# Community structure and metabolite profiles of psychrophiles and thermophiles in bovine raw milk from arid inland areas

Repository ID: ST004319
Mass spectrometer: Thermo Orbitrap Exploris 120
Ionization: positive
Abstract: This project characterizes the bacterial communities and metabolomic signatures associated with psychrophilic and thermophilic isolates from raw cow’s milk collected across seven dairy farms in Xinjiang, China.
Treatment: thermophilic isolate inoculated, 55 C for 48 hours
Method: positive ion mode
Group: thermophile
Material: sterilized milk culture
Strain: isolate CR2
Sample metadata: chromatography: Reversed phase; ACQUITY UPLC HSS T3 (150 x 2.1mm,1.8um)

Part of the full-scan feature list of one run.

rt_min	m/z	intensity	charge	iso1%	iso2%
6.81	325.3107	3.1e5	-	-	-
6.81	427.4709	2.9e5	-	-	-
6.81	322.2745	2.5e5	-	-	-
6.81	693.4475	2.3e5	-	-	-
6.81	339.2088	1.9e5	-	-	-
6.81	688.4725	1.9e5	-	-	-
6.81	379.3365	1.5e5	-	-	-
6.81	410.2515	1.5e5	-	-	-
6.81	523.1166	1.4e5	-	-	-
6.81	680.5197	1.4e5	-	-	-
6.81	371.1978	3.0e5	-	-	-
6.81	437.3423	2.5e5	-	-	-
6.81	122.0966	1.8e5	-	-	-
6.81	844.0148	1.8e5	-	-	-
6.81	599.5040	1.7e5	-	-	-
6.81	600.4690	1.4e5	-	-	-
6.81	286.3110	1.2e5	-	-	-
6.82	159.9694	4.6e5	-	-	-
6.82	782.5657	2.6e5	-	-	-
6.82	540.1625	1.6e5	-	-	-
6.82	358.3687	1.6e5	-	-	-
6.82	935.5110	1.5e5	-	-	-
6.82	788.6663	1.0e5	-	-	-
6.82	687.4698	5.5e5	-	-	-
6.82	814.4330	3.4e5	-	-	-
6.82	700.4993	2.3e5	-	-	-
6.82	321.1672	2.0e5	-	-	-
6.82	701.5100	2.0e5	-	-	-
6.82	201.1641	1.7e5	-	-	-
6.82	933.5669	1.6e5	-	-	-
6.82	421.7333	1.4e5	-	-	-
6.82	364.7059	1.3e5	-	-	-
6.83	214.2169	5.2e5	-	-	-
6.83	541.1216	4.6e5	-	-	-
6.83	425.1965	4.4e5	-	-	-
6.83	354.4101	2.6e5	-	-	-
6.83	722.4829	2.3e5	-	-	-
6.83	343.1492	2.3e5	-	-	-
6.83	371.6993	2.1e5	-	-	-
6.83	832.4043	2.1e5	-	-	-
6.83	846.8161	2.1e5	-	-	-
6.83	455.3525	1.6e5	-	-	-
6.83	481.3138	1.6e5	-	-	-
6.83	231.1246	1.1e5	-	-	-
6.83	282.9108	2.4e5	-	-	-
6.83	847.6164	2.3e5	-	-	-
6.83	714.5076	2.1e5	-	-	-
6.83	640.2152	2.0e5	-	-	-
6.83	780.5534	1.9e5	-	-	-
6.83	138.9955	1.8e5	-	-	-
6.83	319.2255	1.4e5	-	-	-
6.84	303.1811	4.1e5	-	-	-
6.84	326.1970	2.2e5	-	-	-
6.84	396.3713	1.7e5	-	-	-
6.84	848.2090	3.0e5	-	-	-
6.84	848.4100	2.6e5	-	-	-
6.84	779.4936	1.5e5	-	-	-
6.84	265.2529	1.5e5	-	-	-
6.84	801.4764	1.4e5	-	-	-
6.84	496.4217	1.3e5	-	-	-
6.84	525.3754	1.3e5	-	-	-
6.85	732.5245	5.4e5	1	52	-
6.85	796.5211	5.3e5	1	47	-
6.85	712.4585	4.0e5	-	-	-
6.85	644.3955	3.3e5	1	53	-
6.85	423.3994	3.3e5	-	-	-
6.85	530.3325	3.3e5	-	-	-
6.85	175.0157	2.6e5	-	-	-
6.85	540.4477	2.2e5	-	-	-
6.85	729.4136	2.1e5	-	-	-
6.85	531.3495	2.0e5	-	-	-
6.85	936.5093	1.8e5	1	63	-
6.85	850.8239	1.7e5	-	-	-
6.85	514.3322	1.7e5	-	-	-
6.85	721.5111	1.7e5	-	-	-
6.85	636.4844	1.7e5	-	-	-
6.85	385.7246	1.6e5	-	-	-
6.85	457.3504	1.4e5	-	-	-
6.85	816.6498	2.0e5	-	-	-
6.85	334.6583	1.6e5	-	-	-
6.85	408.2364	1.2e5	-	-	-
6.86	283.2635	4.2e5	-	-	-
6.86	384.7172	2.9e5	-	-	-
6.86	501.3785	2.2e5	-	-	-
6.86	341.3613	2.2e5	-	-	-
6.86	343.2114	2.0e5	-	-	-
6.86	512.4166	2.0e5	-	-	-
6.86	406.7487	1.9e5	-	-	-
6.86	711.5207	1.8e5	-	-	-
6.86	399.2680	1.8e5	-	-	-
6.86	183.9888	1.6e5	-	-	-
6.86	592.2461	1.6e5	-	-	-
6.86	658.5102	1.5e5	-	-	-
6.86	301.0758	1.4e5	-	-	-
6.86	124.0928	1.3e5	-	-	-
6.86	584.4739	1.2e5	-	-	-
6.86	410.4725	1.1e5	-	-	-
6.86	468.2391	1.1e5	-	-	-
6.86	139.9635	1.0e5	-	-	-
6.86	100.5100	3.7e5	-	-	-
6.86	496.4731	1.7e5	-	-	-
6.86	380.2229	1.6e5	-	-	-
6.86	359.2410	1.3e5	-	-	-
6.87	618.4287	3.4e5	-	-	-
6.87	364.2040	3.3e5	-	-	-
6.87	475.1312	1.7e5	-	-	-
6.87	445.3680	1.4e5	-	-	-
6.87	890.5757	1.3e5	-	-	-
6.87	182.9621	1.3e5	-	-	-
6.87	802.6879	1.2e5	-	-	-
6.87	180.9900	1.7e5	-	-	-
6.87	639.2822	1.5e5	-	-	-
6.87	515.3187	1.5e5	-	-	-
6.87	778.5617	1.3e5	-	-	-
6.88	344.2801	2.5e5	-	-	-
6.88	353.2695	2.4e5	-	-	-
6.88	785.5890	1.4e5	-	-	-
6.88	392.9136	3.0e5	-	-	-
6.88	843.6118	1.4e5	-	-	-
6.88	390.9165	1.4e5	-	-	-
6.88	262.1804	1.4e5	-	-	-
6.88	602.4300	1.3e5	-	-	-
6.89	539.1653	4.0e5	-	-	-
6.89	367.2463	3.3e5	-	-	-
6.89	130.5334	2.6e5	-	-	-
6.89	131.9744	2.5e5	-	-	-
6.89	885.4398	1.9e5	-	-	-
6.89	367.2828	1.8e5	-	-	-
6.89	411.2173	1.8e5	-	-	-
6.89	109.1014	1.6e5	-	-	-
6.89	181.9885	1.1e5	-	-	-
6.89	370.3322	1.0e5	-	-	-
6.89	155.9939	1.9e5	-	-	-
6.89	438.3794	1.7e5	-	-	-
6.89	859.4172	1.7e5	-	-	-
6.89	172.1335	1.6e5	-	-	-
6.89	971.2067	1.5e5	-	-	-
6.89	886.5108	1.5e5	-	-	-
6.89	231.1244	1.4e5	-	-	-
6.89	356.0707	1.4e5	-	-	-
6.89	409.3835	1.4e5	-	-	-
6.89	916.5691	1.2e5	-	-	-
6.89	668.3085	1.1e5	-	-	-
6.90	334.3111	2.9e5	-	-	-
6.90	772.3486	2.5e5	-	-	-
6.90	174.1279	1.7e5	-	-	-
6.90	321.3158	1.5e5	-	-	-
6.90	690.6374	1.3e5	-	-	-
6.90	537.5361	2.4e5	-	-	-
6.90	170.1178	2.1e5	-	-	-
6.90	561.1116	2.1e5	-	-	-
6.90	226.1595	1.5e5	-	-	-
6.90	114.0663	1.4e5	-	-	-
6.90	468.3907	1.3e5	-	-	-
6.91	863.6207	1.5e5	-	-	-
6.91	606.3225	1.7e5	-	-	-
6.91	186.9812	1.5e5	-	-	-
6.92	611.2753	5.4e5	1	38	-
6.92	531.3333	3.5e5	-	-	-
6.92	469.4256	2.8e5	-	-	-
6.92	853.3986	2.5e5	-	-	-
6.92	515.3590	2.3e5	-	-	-
6.92	799.4036	1.8e5	-	-	-
6.92	863.4232	1.5e5	-	-	-
6.92	801.4775	1.4e5	-	-	-
6.92	341.3613	1.4e5	-	-	-
6.92	104.1072	3.6e5	-	-	-
6.92	223.0640	2.4e5	-	-	-
6.92	542.1222	2.3e5	-	-	-
6.92	123.0918	1.8e5	-	-	-
6.92	399.3483	1.8e5	-	-	-
6.92	199.1809	1.3e5	-	-	-
6.93	546.3219	2.5e5	-	-	-
6.93	766.5325	2.2e5	-	-	-
6.93	612.3766	2.1e5	-	-	-
6.93	830.6724	1.9e5	-	-	-
6.93	111.9685	1.6e5	-	-	-
6.93	584.4740	1.6e5	-	-	-
6.93	215.1258	1.5e5	-	-	-
6.93	532.3700	1.2e5	-	-	-
6.93	722.5096	2.7e5	-	-	-
6.93	409.2738	2.0e5	-	-	-
6.93	158.1541	1.9e5	-	-	-
6.93	779.4930	1.3e5	-	-	-
6.93	415.3578	1.2e5	-	-	-
6.93	690.1983	1.1e5	-	-	-
6.94	286.2746	1.9e5	-	-	-
6.94	840.4088	1.7e5	-	-	-
6.94	473.3992	1.6e5	-	-	-
6.94	853.2034	1.6e5	-	-	-
6.94	577.1270	1.6e5	-	-	-
6.94	637.4270	1.6e5	-	-	-
6.94	554.5514	1.6e5	-	-	-
6.94	921.7440	1.4e5	-	-	-
6.94	952.5396	1.3e5	-	-	-
6.94	861.8304	3.1e5	-	-	-
6.94	111.5220	2.9e5	-	-	-
6.94	274.2745	2.7e5	-	-	-
6.94	863.8149	2.6e5	-	-	-
6.94	832.4060	2.4e5	-	-	-
